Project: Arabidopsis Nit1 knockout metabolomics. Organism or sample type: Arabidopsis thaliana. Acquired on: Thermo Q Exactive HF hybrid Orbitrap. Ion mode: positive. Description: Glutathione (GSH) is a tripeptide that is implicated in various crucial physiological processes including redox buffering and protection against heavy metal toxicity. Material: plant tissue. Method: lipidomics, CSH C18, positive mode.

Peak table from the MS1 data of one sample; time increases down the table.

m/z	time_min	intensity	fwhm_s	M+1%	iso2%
792.612	8.68	1.1e6	3	49	17
878.725	8.68	9.4e5	3	67	19
739.601	8.68	7.9e5	3	47	-
421.383	8.68	7.2e5	3	28	-
635.598	8.68	6.8e5	2	45	-
439.394	8.68	6.7e5	3	44	-
734.646	8.68	4.8e5	3	52	-
393.291	8.68	4.6e5	20	-	-
214.102	8.70	1.6e6	22	-	-
750.631	8.71	1.9e6	4	-	-
151.076	8.71	7.3e5	4	-	-
192.163	8.71	4.7e5	4	-	-
772.614	8.71	1.5e6	6	-	-
789.595	8.71	1.3e6	5	63	-
191.107	8.71	1.1e6	4	15	-
719.690	8.71	6.2e5	4	28	-
601.499	8.71	5.1e5	4	46	-
214.074	8.72	7.4e5	40	-	-
920.312	8.74	9.9e5	3	-	-
921.314	8.74	9.3e5	3	-	-
922.312	8.74	8.7e5	3	58	27
150.027	8.77	3.5e6	111	7	-
636.645	8.77	2.9e6	3	46	11
367.336	8.77	1.2e6	4	35	-
409.383	8.77	1.1e6	4	27	-
862.618	8.77	1.0e6	4	78	33
704.636	8.77	9.1e5	3	55	20
634.557	8.77	8.1e5	3	52	-
639.512	8.77	7.0e5	3	49	-
880.629	8.77	6.7e5	5	67	30
415.431	8.77	6.5e5	4	35	-
637.557	8.78	5.5e5	3	42	-
680.598	8.78	5.3e5	3	57	-
279.153	8.80	7.3e5	4	11	-
840.709	8.80	7.5e5	4	51	19
543.493	8.80	5.5e5	7	-	-
722.703	8.80	5.3e5	5	-	-
191.071	8.81	9.6e5	6	-	-
1017.850	8.82	6.2e5	6	-	-
782.646	8.82	5.6e5	4	58	-
1022.802	8.82	5.6e5	7	38	-
860.734	8.84	1.1e6	4	78	22
722.666	8.84	5.8e5	2	-	-
1106.308	8.84	2.9e6	3	102	49
263.820	8.84	2.8e6	4	-	-
865.689	8.84	2.7e6	3	20	-
264.069	8.84	2.7e6	4	36	-
263.570	8.84	2.7e6	4	-	-
1081.310	8.84	2.6e6	4	96	85
1105.310	8.84	2.5e6	3	-	-
413.267	8.84	2.4e6	7	31	-
263.829	8.84	1.8e6	3	56	-
264.319	8.84	1.7e6	4	26	-
264.078	8.84	1.7e6	4	33	-
263.579	8.84	1.6e6	4	-	-
1126.373	8.84	1.5e6	3	57	28
1124.378	8.84	1.3e6	3	92	-
1041.271	8.84	1.3e6	3	62	-
1057.400	8.84	1.2e6	3	-	-
1055.166	8.84	1.2e6	4	-	-
1016.848	8.84	1.0e6	6	-	-
1039.276	8.84	9.2e5	4	100	-
1021.801	8.84	7.5e5	6	-	-
1055.470	8.84	6.7e5	3	-	-
727.622	8.84	5.8e5	2	28	-
225.043	8.84	5.6e5	2	-	-
652.640	8.84	4.7e5	4	-	-
131.163	8.85	2.3e6	21	-	-
214.109	8.86	5.1e5	19	-	-
866.727	8.87	4.5e6	5	58	23
871.680	8.87	2.7e6	4	70	21
841.712	8.87	4.6e5	4	-	-
317.115	8.87	4.4e5	4	-	-
397.383	8.90	1.0e6	3	37	-
913.669	8.91	1.2e6	4	59	25
599.504	8.91	1.1e6	2	33	-
962.819	8.91	1.0e6	4	71	27
919.751	8.91	1.0e6	4	-	-
920.769	8.91	9.9e5	4	61	-
708.630	8.91	7.4e5	3	46	-
806.627	8.91	7.0e5	3	57	-
223.181	8.91	5.0e5	4	-	-
141.001	8.96	4.7e6	75	-	-
704.635	8.97	2.2e6	7	53	16
324.217	8.97	1.1e6	19	20	-
614.589	8.97	6.1e5	4	50	-
504.515	8.97	5.7e5	4	-	-
279.141	8.97	4.6e5	13	-	-
611.557	8.98	7.0e5	7	37	-
323.197	8.98	4.4e5	13	-	-
901.742	8.99	5.3e5	5	57	-
744.666	9.00	5.4e5	4	50	-
1016.845	9.03	1.9e6	7	78	34
1021.800	9.03	1.4e6	6	75	32
746.002	9.04	4.7e5	3	63	-
756.703	9.06	8.5e5	4	63	17
686.646	9.07	1.4e6	4	49	-
854.724	9.09	7.8e5	4	64	22
413.378	9.09	4.8e5	3	-	-
130.161	9.09	4.4e5	17	-	-
279.145	9.09	4.4e5	12	-	-
880.740	9.09	5.1e5	4	73	16
1114.300	9.09	4.8e5	3	88	109
688.661	9.10	8.5e5	3	49	-
763.676	9.10	4.8e5	5	-	-
214.102	9.12	1.5e6	26	-	-
214.106	9.12	6.1e5	42	-	-
135.117	9.13	5.7e5	5	-	-
196.180	9.14	4.0e6	4	17	-
196.186	9.14	2.6e6	4	19	-
196.431	9.14	2.4e6	4	-	-
805.662	9.14	2.3e6	6	65	-
341.321	9.14	2.0e6	4	21	-
409.383	9.14	1.9e6	5	38	-
196.436	9.14	1.6e6	4	-	-
327.305	9.14	1.6e6	4	22	-
545.509	9.14	1.5e6	4	50	-
395.368	9.14	1.5e6	4	-	-
811.745	9.14	1.4e6	4	61	-
189.164	9.14	1.4e6	4	-	-
477.446	9.14	1.4e6	4	44	-
217.195	9.14	1.4e6	3	23	-
149.133	9.14	1.4e6	4	10	-
449.415	9.14	1.2e6	4	43	-
191.179	9.14	1.2e6	4	-	-
259.242	9.14	1.1e6	4	-	-
599.555	9.14	1.0e6	4	54	-
381.352	9.14	1.0e6	4	-	-
231.211	9.14	1.0e6	3	-	-
203.180	9.14	8.4e5	4	-	-
205.195	9.14	8.2e5	4	-	-
177.164	9.14	8.0e5	3	-	-
273.258	9.14	7.8e5	4	21	-
163.148	9.14	7.5e5	3	-	-
285.258	9.14	6.8e5	3	-	-
245.227	9.14	6.8e5	4	-	-
531.493	9.14	6.6e5	4	42	-
196.174	9.14	6.5e5	5	-	-
848.651	9.14	6.2e5	4	-	-
271.242	9.14	5.6e5	4	-	-
313.289	9.14	4.8e5	3	-	-
161.133	9.14	4.3e5	2	-	-
667.619	9.14	1.2e6	3	31	-
421.383	9.14	8.7e5	3	22	-
613.572	9.14	8.0e5	3	41	-
257.227	9.14	7.3e5	3	-	-
745.670	9.14	6.7e5	7	-	-
741.618	9.14	5.6e5	3	70	-
557.509	9.14	4.8e5	4	-	-
804.611	9.14	4.6e5	4	47	-
463.430	9.15	6.1e5	4	25	-
475.430	9.15	4.4e5	5	-	-
847.648	9.16	8.0e5	5	-	-
247.167	9.16	6.2e5	150	-	-
849.648	9.16	5.7e5	4	-	-
807.668	9.16	5.6e5	4	-	-
339.305	9.16	5.2e5	4	-	-
299.274	9.16	4.5e5	4	-	-
994.331	9.17	2.7e6	2	75	81
744.667	9.17	1.2e6	7	-	-
842.724	9.17	1.2e6	4	-	-
747.608	9.17	6.1e5	9	55	-
543.493	9.17	6.0e5	5	-	-
1038.885	9.17	5.6e5	4	-	-
1043.841	9.17	5.2e5	2	-	-
355.336	9.17	5.0e5	4	-	-
371.241	9.17	4.9e5	4	-	-
813.764	9.17	4.3e5	3	-	-
550.593	9.18	1.6e6	3	36	-
864.632	9.18	9.5e5	4	74	-
131.163	9.19	1.7e6	2	-	-
843.728	9.19	4.9e5	9	34	-
324.217	9.21	8.5e5	5	21	-
413.267	9.22	2.1e6	4	28	-
654.619	9.22	1.4e6	4	53	-
703.622	9.22	5.7e5	2	42	-
698.667	9.22	4.6e5	3	46	-
787.674	9.24	5.7e5	3	-	-
125.699	9.25	4.1e6	3	-	-
782.718	9.25	2.5e6	5	68	-
125.591	9.25	2.3e6	4	12	-
125.810	9.25	2.2e6	3	-	-
125.480	9.25	2.2e6	4	34	-
125.369	9.25	2.1e6	4	-	-
282.574	9.25	2.0e6	3	37	-
282.324	9.25	1.9e6	3	-	-
282.074	9.25	1.7e6	3	-	-
1155.327	9.25	1.6e6	4	113	-
1179.327	9.25	1.4e6	4	113	-
282.823	9.25	1.3e6	3	28	-
1130.463	9.25	1.2e6	4	72	-
282.584	9.25	1.0e6	4	-	-
282.334	9.25	1.0e6	4	-	-
282.084	9.25	9.2e5	4	-	-
1115.292	9.25	9.0e5	3	55	44
282.833	9.25	7.2e5	4	22	-
1113.292	9.25	7.0e5	3	100	-
1198.395	9.26	5.4e5	5	106	-
787.581	9.28	1.6e6	5	68	30
1137.311	9.28	7.0e5	4	-	-
1038.885	9.28	4.3e5	3	-	-
829.566	9.29	6.9e5	5	73	-
191.659	9.29	2.6e6	4	18	-
191.665	9.29	1.7e6	4	-	-
191.910	9.29	1.6e6	4	-	-
214.101	9.29	1.3e6	15	-	-
191.915	9.29	9.8e5	4	-	-
304.208	9.29	6.8e5	5	-	-
531.421	9.29	5.2e5	2	-	-
667.546	9.29	4.9e5	2	-	-
151.076	9.30	8.7e5	4	-	-
964.836	9.31	1.2e6	3	74	28
915.686	9.31	7.7e5	3	68	-
679.619	9.31	7.7e5	4	45	-
786.748	9.31	6.4e5	5	-	-
938.819	9.31	6.3e5	3	-	-
939.821	9.31	6.2e5	2	-	-
889.668	9.31	5.6e5	2	-	-
744.665	9.31	4.3e5	4	68	-
163.133	9.32	1.9e6	76	-	-
543.493	9.32	7.8e5	5	40	-
214.080	9.33	1.8e6	5	-	-
880.719	9.36	2.0e6	3	68	20
279.153	9.36	7.5e5	7	-	-
885.674	9.36	5.7e5	4	82	-
413.267	9.41	4.1e6	10	23	4
706.651	9.41	2.2e6	7	63	13
920.772	9.41	1.3e6	3	58	-
324.217	9.41	1.1e6	35	-	-
925.727	9.41	8.8e5	3	54	-
994.859	9.41	7.2e5	3	73	31
999.814	9.41	7.0e5	3	69	-
317.115	9.41	6.5e5	12	-	-
323.197	9.41	5.2e5	16	-	-
711.606	9.41	4.9e5	4	-	-
561.504	9.41	4.5e5	3	-	-
141.001	9.42	4.6e6	55	7	-
214.102	9.42	1.4e6	12	-	-
856.740	9.46	7.5e5	4	57	10
543.493	9.46	4.7e5	6	-	-
150.027	9.47	3.2e6	7	-	-
160.076	9.49	9.5e5	4	-	-
216.923	9.49	7.6e5	36	-	-
999.816	9.51	4.4e5	4	70	29
889.549	9.52	5.1e5	6	-	-
994.859	9.52	4.4e5	5	99	36
687.682	9.54	3.7e6	4	52	14
727.674	9.54	3.0e6	4	53	17
704.708	9.54	1.6e6	4	56	11
890.050	9.54	7.1e5	8	97	-
896.788	9.54	1.2e6	3	68	26
532.546	9.57	6.9e5	3	37	-
788.896	9.57	5.2e5	4	-	-
1086.922	9.57	4.3e5	2	80	-
1021.800	9.58	2.6e6	4	76	28
1069.352	9.58	2.1e6	3	99	63
1068.351	9.58	1.8e6	3	-	-
679.619	9.58	1.2e6	8	-	-
981.807	9.58	7.7e5	2	71	25
369.352	9.58	7.5e5	4	-	-
969.805	9.58	5.9e5	9	67	-
749.624	9.58	5.3e5	4	70	-
780.666	9.58	5.3e5	4	-	-
964.850	9.58	4.8e5	10	-	-
965.853	9.58	4.7e5	2	80	-
781.670	9.58	4.5e5	3	-	-
772.698	9.60	1.0e6	5	65	19
477.446	9.60	6.7e5	4	40	-
681.559	9.61	1.3e6	4	51	10
676.604	9.61	1.2e6	5	45	14
381.352	9.61	7.6e5	4	34	-
682.651	9.61	4.8e5	6	52	-
777.653	9.61	4.8e5	4	64	-
133.590	9.63	9.3e5	4	28	-
133.701	9.63	6.9e5	4	19	-
133.812	9.63	5.0e5	4	-	-
812.639	9.64	6.2e5	4	69	13
144.175	9.65	7.3e5	58	-	-
214.106	9.65	6.3e5	19	-	-
849.695	9.65	4.9e5	5	66	-
150.027	9.66	3.2e6	10	-	-
214.102	9.66	1.4e6	30	-	-
844.740	9.66	8.9e5	7	67	-
795.612	9.66	6.5e5	3	-	-
1041.826	9.66	4.8e5	4	63	-
214.071	9.66	4.5e5	10	-	-
901.727	9.69	4.2e6	6	66	22
891.685	9.69	9.7e5	4	57	28
940.834	9.69	9.4e5	3	58	10
994.860	9.71	1.7e6	6	77	33
999.815	9.71	1.0e6	7	64	-
964.849	9.71	6.1e5	4	78	71
680.622	9.71	5.7e5	9	-	-
726.698	9.74	9.2e5	4	48	17
731.654	9.75	9.5e5	3	49	15
1036.871	9.76	4.5e5	14	-	-
922.787	9.76	1.6e6	5	60	23
927.742	9.76	6.1e5	5	83	23
966.827	9.81	7.0e5	4	69	24
708.666	9.81	4.7e5	7	70	-
308.208	9.81	4.6e5	62	-	-
338.342	9.81	4.6e5	7	-	-
676.604	9.83	4.6e5	5	50	-
673.593	9.84	5.5e5	7	-	-
857.752	9.85	1.9e6	4	-	-
858.755	9.85	1.6e6	4	40	10
817.760	9.85	1.5e6	4	67	21
834.787	9.85	6.5e5	3	64	25
682.651	9.86	3.1e6	7	45	13
687.607	9.86	1.1e6	6	53	13
411.786	9.89	4.9e5	4	56	-
150.027	9.89	3.2e6	6	-	-
812.729	9.89	2.4e6	4	76	24
817.685	9.89	8.5e5	3	54	-
546.512	9.89	7.4e5	3	12	-
545.509	9.90	1.3e6	4	-	-
711.549	9.90	5.0e5	4	49	-
1142.369	9.91	2.1e6	3	109	98
297.258	9.91	1.3e6	4	21	-
257.227	9.91	5.9e5	4	-	-
271.242	9.91	4.9e5	4	-	-
669.559	9.91	4.7e5	4	-	-
664.604	9.91	1.1e6	4	50	18
369.352	9.91	9.0e5	3	32	-
424.794	9.93	5.1e5	4	39	-
203.180	9.93	1.1e6	4	18	-
191.180	9.93	6.4e5	4	-	-
725.565	9.93	5.0e5	5	58	-
722.682	9.93	5.0e5	3	-	-
217.195	9.93	4.6e5	4	-	-
130.161	9.97	4.6e5	17	-	-
545.509	10.01	3.6e6	4	43	11
774.713	10.01	1.1e6	4	59	16
477.446	10.01	8.5e5	4	40	-
817.685	10.01	8.1e5	4	78	27
144.175	10.01	6.2e5	33	12	-
779.669	10.01	5.0e5	3	74	-
317.115	10.01	4.6e5	6	-	-
414.270	10.01	6.4e5	7	21	-
214.106	10.04	7.0e5	16	-	-
893.701	10.04	5.5e5	4	78	-
381.352	10.06	5.8e5	4	37	-
839.669	10.07	1.1e6	3	58	22
704.635	10.08	4.7e6	4	59	-
846.756	10.08	4.7e6	4	60	17
899.790	10.08	2.7e6	8	31	10
851.711	10.08	1.7e6	4	72	26
409.383	10.09	4.7e6	4	34	7
709.591	10.09	3.3e6	3	50	12
687.609	10.09	4.7e5	4	68	-
670.651	10.10	1.5e6	4	40	15
385.374	10.10	6.7e5	4	-	-
706.643	10.10	6.7e5	4	-	-
131.163	10.12	2.5e6	12	-	-
203.180	10.12	6.1e5	4	-	-
299.274	10.12	4.9e5	4	13	-
1014.829	10.13	4.5e6	5	68	27
1022.892	10.13	1.3e6	5	81	29
924.802	10.13	1.2e6	5	60	-
747.609	10.13	9.4e5	6	63	-
214.074	10.14	7.0e5	25	-	-
898.787	10.14	4.2e6	8	-	-
1027.846	10.14	7.0e5	5	72	-
903.742	10.17	1.5e6	8	71	26
413.267	10.18	2.4e6	7	27	3
681.634	10.18	1.4e6	3	51	13
1019.784	10.18	1.4e6	7	77	30
191.071	10.18	1.0e6	3	-	-
686.646	10.19	2.8e6	4	51	10
214.102	10.20	1.6e6	19	-	-
216.095	10.20	1.2e6	200	-	-
754.729	10.23	2.9e6	5	58	19
759.685	10.23	2.5e6	5	50	16
425.802	10.23	6.6e5	4	65	-
795.736	10.23	4.6e5	3	-	-
719.693	10.23	4.6e5	4	50	-
790.781	10.23	3.8e6	3	63	20
749.624	10.24	7.5e5	3	47	-
994.859	10.25	2.4e6	5	75	-
999.814	10.25	1.5e6	4	73	28
814.745	10.25	4.7e5	4	67	-
214.074	10.26	6.9e5	38	-	-
924.803	10.27	7.8e5	5	88	38
996.866	10.27	6.3e5	5	-	-
845.716	10.31	2.4e6	3	60	23
713.564	10.31	1.8e6	4	48	24
173.156	10.31	1.8e6	4	11	-
675.609	10.31	1.1e6	5	49	14
173.160	10.31	1.1e6	3	-	-
257.227	10.31	1.0e6	4	12	-
173.406	10.31	9.1e5	4	-	-
299.274	10.31	9.1e5	5	27	-
243.211	10.31	9.0e5	3	-	-
161.133	10.31	9.0e5	3	-	-
327.305	10.31	7.6e5	4	15	-
135.117	10.31	7.0e5	5	-	-
147.117	10.31	6.9e5	3	-	-
1071.985	10.31	6.7e5	3	93	67
175.148	10.31	6.0e5	3	-	-
173.411	10.31	5.7e5	4	-	-
